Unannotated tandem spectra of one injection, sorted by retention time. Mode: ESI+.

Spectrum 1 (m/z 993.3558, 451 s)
mz 163.040 intens 15
mz 337.274 intens 2
mz 633.268 intens 5
mz 709.304 intens 2
mz 769.326 intens 4
mz 771.305 intens 27
mz 772.307 intens 12
mz 773.320 intens 2
mz 785.304 intens 4
mz 786.330 intens 3
mz 799.297 intens 3
mz 800.304 intens 2
mz 813.311 intens 8
mz 814.319 intens 4
mz 831.323 intens 68
mz 832.329 intens 36
mz 833.334 intens 11
mz 834.329 intens 2
mz 933.337 intens 10
mz 934.340 intens 6
mz 935.335 intens 3
mz 993.357 intens 100

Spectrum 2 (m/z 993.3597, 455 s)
mz 163.038 intens 17
mz 767.309 intens 4
mz 769.318 intens 7
mz 771.299 intens 25
mz 772.311 intens 10
mz 785.315 intens 10
mz 786.317 intens 5
mz 813.314 intens 22
mz 831.323 intens 86
mz 832.328 intens 48
mz 833.342 intens 13
mz 933.330 intens 6
mz 934.323 intens 5
mz 991.611 intens 5
mz 993.356 intens 100

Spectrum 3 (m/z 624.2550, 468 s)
mz 477.990 intens 4
mz 540.007 intens 10
mz 558.018 intens 3
mz 622.030 intens 100

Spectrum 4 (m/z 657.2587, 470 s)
mz 496.174 intens 3
mz 569.240 intens 35
mz 570.243 intens 19
mz 571.240 intens 6
mz 597.235 intens 100
mz 598.239 intens 64
mz 599.237 intens 26
mz 600.239 intens 7
mz 629.264 intens 7
mz 630.264 intens 6
mz 657.259 intens 25

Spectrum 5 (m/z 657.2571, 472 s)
mz 496.173 intens 3
mz 569.245 intens 31
mz 570.246 intens 14
mz 571.234 intens 5
mz 594.279 intens 9
mz 595.167 intens 10
mz 595.285 intens 3
mz 597.237 intens 100
mz 598.156 intens 5
mz 598.237 intens 49
mz 599.169 intens 5
mz 599.238 intens 26
mz 600.234 intens 8
mz 601.249 intens 5
mz 629.259 intens 8
mz 630.257 intens 4
mz 636.288 intens 8
mz 639.273 intens 4
mz 654.306 intens 30
mz 655.193 intens 7
mz 655.307 intens 24
mz 657.259 intens 24

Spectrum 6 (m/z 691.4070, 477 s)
mz 127.038 intens 1
mz 195.102 intens 2
mz 203.053 intens 1
mz 229.145 intens 1
mz 335.263 intens 1
mz 413.180 intens 11
mz 414.182 intens 2
mz 497.302 intens 1
mz 519.294 intens 11
mz 520.300 intens 4
mz 691.404 intens 100

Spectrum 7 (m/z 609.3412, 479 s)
mz 467.391 intens 1
mz 519.247 intens 1
mz 520.250 intens 1
mz 531.244 intens 1
mz 549.250 intens 2
mz 550.253 intens 1
mz 591.261 intens 3
mz 592.266 intens 1
mz 607.296 intens 1
mz 609.341 intens 100

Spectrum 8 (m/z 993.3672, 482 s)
mz 534.226 intens 5
mz 573.257 intens 17
mz 574.253 intens 8
mz 575.252 intens 3
mz 601.249 intens 4
mz 602.258 intens 4
mz 603.258 intens 3
mz 633.273 intens 67
mz 634.281 intens 29
mz 635.282 intens 6
mz 637.302 intens 4
mz 799.294 intens 4
mz 800.309 intens 5
mz 813.309 intens 8
mz 831.321 intens 4
mz 933.330 intens 4
mz 934.353 intens 3
mz 961.337 intens 8
mz 962.342 intens 6
mz 963.329 intens 4
mz 991.560 intens 6
mz 993.360 intens 100

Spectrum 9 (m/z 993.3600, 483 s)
mz 474.214 intens 3
mz 534.226 intens 8
mz 535.231 intens 4
mz 573.250 intens 13
mz 574.258 intens 6
mz 591.255 intens 2
mz 601.249 intens 3
mz 602.250 intens 3
mz 603.258 intens 3
mz 633.272 intens 62
mz 634.276 intens 29
mz 635.278 intens 8
mz 799.302 intens 7
mz 800.299 intens 6
mz 813.313 intens 4
mz 831.323 intens 6
mz 832.325 intens 5
mz 933.335 intens 4
mz 961.332 intens 10
mz 962.334 intens 5
mz 991.554 intens 6
mz 993.357 intens 100

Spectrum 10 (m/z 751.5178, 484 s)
mz 148.999 intens 2
mz 163.038 intens 2
mz 493.377 intens 2
mz 577.525 intens 3
mz 749.348 intens 5
mz 749.445 intens 5
mz 751.519 intens 100

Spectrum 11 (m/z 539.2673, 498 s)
mz 149.072 intens 13
mz 163.039 intens 6
mz 334.270 intens 4
mz 495.275 intens 5
mz 523.348 intens 5
mz 537.324 intens 4
mz 539.267 intens 100

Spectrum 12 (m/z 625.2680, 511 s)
mz 393.973 intens 3
mz 466.237 intens 4
mz 475.996 intens 3
mz 477.991 intens 5
mz 521.256 intens 4
mz 538.260 intens 14
mz 539.262 intens 6
mz 540.009 intens 13
mz 558.018 intens 5
mz 565.247 intens 10
mz 566.252 intens 6
mz 581.277 intens 3
mz 622.031 intens 100
mz 623.034 intens 23
mz 625.267 intens 27

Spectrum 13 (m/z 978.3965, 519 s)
mz 182.081 intens 8
mz 460.225 intens 7
mz 492.257 intens 8
mz 505.226 intens 5
mz 519.240 intens 7
mz 520.249 intens 49
mz 521.253 intens 17
mz 559.272 intens 15
mz 560.275 intens 10
mz 587.266 intens 7
mz 588.266 intens 4
mz 589.284 intens 4
mz 609.269 intens 6
mz 619.204 intens 4
mz 619.294 intens 100
mz 620.231 intens 4
mz 620.298 intens 58
mz 621.303 intens 17
mz 622.296 intens 4
mz 974.551 intens 13
mz 975.556 intens 10
mz 978.397 intens 32

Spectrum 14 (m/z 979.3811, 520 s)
mz 182.082 intens 9
mz 460.228 intens 12
mz 461.229 intens 3
mz 492.255 intens 11
mz 519.236 intens 8
mz 520.246 intens 47
mz 521.255 intens 17
mz 522.253 intens 4
mz 559.271 intens 17
mz 560.277 intens 5
mz 588.270 intens 4
mz 619.294 intens 100
mz 620.298 intens 70
mz 621.303 intens 23
mz 781.319 intens 4
mz 799.332 intens 7
mz 919.339 intens 3
mz 975.561 intens 4
mz 979.377 intens 53

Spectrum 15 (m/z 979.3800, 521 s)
mz 182.086 intens 8
mz 460.234 intens 6
mz 492.256 intens 13
mz 505.216 intens 6
mz 520.249 intens 44
mz 521.253 intens 22
mz 559.275 intens 17
mz 560.279 intens 10
mz 587.265 intens 4
mz 588.277 intens 4
mz 619.293 intens 100
mz 620.298 intens 70
mz 621.302 intens 20
mz 781.343 intens 4
mz 782.318 intens 6
mz 799.340 intens 13
mz 800.339 intens 7
mz 947.333 intens 4
mz 975.514 intens 5
mz 975.571 intens 7
mz 976.560 intens 5
mz 979.375 intens 80

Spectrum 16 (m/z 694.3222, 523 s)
mz 473.209 intens 6
mz 573.251 intens 98
mz 574.180 intens 4
mz 574.255 intens 48
mz 575.262 intens 6
mz 601.242 intens 16
mz 602.248 intens 7
mz 633.272 intens 100
mz 634.276 intens 44
mz 635.282 intens 11

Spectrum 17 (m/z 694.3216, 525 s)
mz 499.207 intens 6
mz 529.405 intens 7
mz 573.253 intens 100
mz 574.253 intens 45
mz 575.263 intens 8
mz 595.473 intens 5
mz 601.247 intens 21
mz 602.250 intens 7
mz 633.271 intens 87
mz 634.275 intens 31
mz 635.280 intens 9

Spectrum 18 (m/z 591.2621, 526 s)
mz 447.222 intens 1
mz 459.220 intens 1
mz 460.227 intens 1
mz 461.231 intens 2
mz 462.240 intens 1
mz 473.233 intens 1
mz 474.241 intens 1
mz 487.252 intens 3
mz 488.254 intens 1
mz 505.226 intens 2
mz 515.246 intens 1
mz 518.231 intens 1
mz 531.242 intens 9
mz 532.246 intens 7
mz 533.257 intens 16
mz 534.261 intens 7
mz 535.265 intens 1
mz 564.241 intens 1
mz 565.249 intens 1
mz 565.280 intens 1
mz 589.244 intens 2
mz 591.262 intens 100

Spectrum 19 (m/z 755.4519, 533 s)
mz 135.117 intens 4
mz 137.059 intens 14
mz 184.075 intens 100
mz 185.082 intens 4
mz 231.178 intens 7
mz 249.186 intens 11
mz 277.181 intens 62
mz 278.183 intens 10
mz 295.192 intens 7
mz 335.255 intens 5
mz 351.219 intens 7
mz 573.487 intens 6
mz 611.432 intens 56
mz 612.434 intens 20
mz 613.437 intens 6
mz 629.443 intens 4
mz 630.450 intens 4

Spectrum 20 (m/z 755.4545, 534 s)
mz 137.060 intens 17
mz 184.074 intens 100
mz 185.077 intens 4
mz 203.181 intens 5
mz 231.174 intens 8
mz 249.185 intens 10
mz 277.182 intens 57
mz 278.183 intens 10
mz 295.192 intens 4
mz 335.260 intens 8
mz 351.220 intens 7
mz 573.489 intens 7
mz 611.434 intens 47
mz 612.437 intens 20
mz 613.445 intens 5
mz 629.444 intens 4

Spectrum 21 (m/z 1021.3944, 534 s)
mz 491.109 intens 6
mz 619.290 intens 5
mz 620.299 intens 8
mz 827.331 intens 11
mz 828.356 intens 5
mz 859.351 intens 8
mz 989.357 intens 9
mz 990.363 intens 5
mz 1021.395 intens 100

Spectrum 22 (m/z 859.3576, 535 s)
mz 283.020 intens 100
mz 284.023 intens 10
mz 575.513 intens 11
mz 576.500 intens 3
mz 597.482 intens 11
mz 598.510 intens 4
mz 603.537 intens 4
mz 799.337 intens 6
mz 827.333 intens 17
mz 828.328 intens 7
mz 829.331 intens 4
mz 855.498 intens 7
mz 856.515 intens 8
mz 857.518 intens 23
mz 859.355 intens 56

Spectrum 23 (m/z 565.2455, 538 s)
mz 135.119 intens 4
mz 145.104 intens 4
mz 173.133 intens 4
mz 436.224 intens 8
mz 437.229 intens 4
mz 449.203 intens 5
mz 463.214 intens 4
mz 464.222 intens 4
mz 475.222 intens 5
mz 477.234 intens 4
mz 492.220 intens 42
mz 493.222 intens 16
mz 508.217 intens 5
mz 509.259 intens 15
mz 510.257 intens 5
mz 519.244 intens 4
mz 521.256 intens 7
mz 537.252 intens 100
mz 538.254 intens 38
mz 539.261 intens 8
mz 547.238 intens 4
mz 565.247 intens 84

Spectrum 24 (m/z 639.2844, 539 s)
mz 95.085 intens 7
mz 465.232 intens 14
mz 466.232 intens 6
mz 480.255 intens 16
mz 481.264 intens 6
mz 503.246 intens 7
mz 517.390 intens 54
mz 518.398 intens 7
mz 521.260 intens 7
mz 565.183 intens 7
mz 565.247 intens 100
mz 566.255 intens 47
mz 567.248 intens 8
mz 577.284 intens 8
mz 580.269 intens 27
mz 581.273 intens 12
mz 591.265 intens 7
mz 607.258 intens 8
mz 608.258 intens 7
mz 619.303 intens 7
mz 637.303 intens 91
mz 639.283 intens 89

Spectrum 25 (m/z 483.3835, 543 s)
mz 107.087 intens 3
mz 151.074 intens 13
mz 228.234 intens 4
mz 256.264 intens 6
mz 329.249 intens 6
mz 355.300 intens 11
mz 356.302 intens 5
mz 480.516 intens 81
mz 481.365 intens 4
mz 481.518 intens 53
mz 483.384 intens 100

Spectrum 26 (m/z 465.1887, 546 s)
mz 287.056 intens 100
mz 288.057 intens 22
mz 289.054 intens 11
mz 337.273 intens 20
mz 341.316 intens 12
mz 463.387 intens 20

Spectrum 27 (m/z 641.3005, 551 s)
mz 486.239 intens 3
mz 516.252 intens 4
mz 522.260 intens 4
mz 531.241 intens 4
mz 532.246 intens 17
mz 533.248 intens 5
mz 549.253 intens 8
mz 550.257 intens 28
mz 551.261 intens 6
mz 559.236 intens 3
mz 560.242 intens 16
mz 561.248 intens 4
mz 578.281 intens 6
mz 591.263 intens 4
mz 592.265 intens 40
mz 593.268 intens 8
mz 599.289 intens 12
mz 600.296 intens 5
mz 637.298 intens 7
mz 638.306 intens 100
mz 639.309 intens 25
mz 641.301 intens 6

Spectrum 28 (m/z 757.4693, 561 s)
mz 137.062 intens 10
mz 184.075 intens 100
mz 185.077 intens 5
mz 231.175 intens 4
mz 249.185 intens 7
mz 277.182 intens 39
mz 278.185 intens 6
mz 337.277 intens 6
mz 351.222 intens 3
mz 573.489 intens 5
mz 613.448 intens 33
mz 614.452 intens 15
mz 615.456 intens 3
mz 631.463 intens 3

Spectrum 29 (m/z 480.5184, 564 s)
mz 228.232 intens 5
mz 256.268 intens 5
mz 335.188 intens 3
mz 480.517 intens 100

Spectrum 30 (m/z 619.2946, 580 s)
mz 393.973 intens 3
mz 455.990 intens 3
mz 459.221 intens 4
mz 460.228 intens 5
mz 461.236 intens 7
mz 475.997 intens 4
mz 477.992 intens 7
mz 533.258 intens 6
mz 540.009 intens 20
mz 558.020 intens 6
mz 561.289 intens 100
mz 562.292 intens 35
mz 563.295 intens 5
mz 575.268 intens 4
mz 589.283 intens 4
mz 593.280 intens 16
mz 594.283 intens 5
mz 619.295 intens 14

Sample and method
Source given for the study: food metagenome
Acquired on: maXis
Material: thyme
Method: dilution 1x
Dataset: GFOP - subsets - Qemistree
Repository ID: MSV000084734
